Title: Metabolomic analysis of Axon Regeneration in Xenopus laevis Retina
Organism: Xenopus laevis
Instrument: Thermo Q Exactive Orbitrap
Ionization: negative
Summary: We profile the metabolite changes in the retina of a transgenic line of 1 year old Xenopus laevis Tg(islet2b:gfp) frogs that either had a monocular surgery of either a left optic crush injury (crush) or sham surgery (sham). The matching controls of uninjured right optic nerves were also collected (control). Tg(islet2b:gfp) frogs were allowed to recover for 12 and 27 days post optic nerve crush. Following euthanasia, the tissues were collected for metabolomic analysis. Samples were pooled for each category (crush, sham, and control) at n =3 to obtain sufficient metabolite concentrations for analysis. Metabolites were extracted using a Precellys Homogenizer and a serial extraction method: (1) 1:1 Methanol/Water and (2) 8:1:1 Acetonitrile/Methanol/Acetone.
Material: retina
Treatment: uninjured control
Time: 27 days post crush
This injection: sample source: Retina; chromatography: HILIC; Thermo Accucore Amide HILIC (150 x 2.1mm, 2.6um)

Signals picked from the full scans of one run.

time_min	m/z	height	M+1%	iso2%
4.44	182.8960	1.0e4	-	-
4.44	136.9088	9.0e3	-	-
4.44	188.9325	5.4e3	-	-
4.44	138.9058	2.8e3	-	-
4.44	173.8673	2.8e3	-	-
4.44	186.8635	2.7e3	-	-
4.44	186.8829	2.6e3	-	-
4.48	187.8605	3.0e4	-	-
4.48	92.0061	4.3e3	-	-
4.50	162.8427	4.1e3	-	-
4.50	326.8300	2.1e3	-	-
4.51	92.0058	3.0e4	-	-
4.51	102.9556	1.6e4	-	-
4.51	105.0181	1.2e4	-	-
4.51	93.0067	1.0e4	-	-
4.51	237.8612	3.9e3	-	-
4.51	167.8358	2.8e3	-	-
4.55	189.9309	4.2e4	-	-
4.55	180.8989	4.1e4	-	-
4.55	180.9723	3.5e4	-	-
4.55	182.8960	1.4e4	-	-
4.55	138.8591	1.0e4	-	-
4.55	204.9436	8.1e3	-	-
4.55	162.8419	6.7e3	-	-
4.55	203.9467	6.5e3	-	-
4.55	265.8510	5.1e3	-	-
4.55	223.8491	5.1e3	-	-
4.55	162.8415	5.0e3	-	-
4.55	125.8830	3.9e3	-	-
4.55	315.8043	3.4e3	-	-
4.55	172.9405	2.9e3	-	-
4.55	166.9235	2.6e3	-	-
4.55	125.8718	2.6e3	-	-
4.55	227.8323	2.5e3	-	-
4.55	188.9711	2.4e3	-	-
4.55	295.7467	2.3e3	-	-
4.55	317.8013	2.2e3	-	-
4.55	314.8076	2.2e3	-	-
4.58	255.8221	4.1e4	-	-
4.58	159.8443	3.3e4	-	-
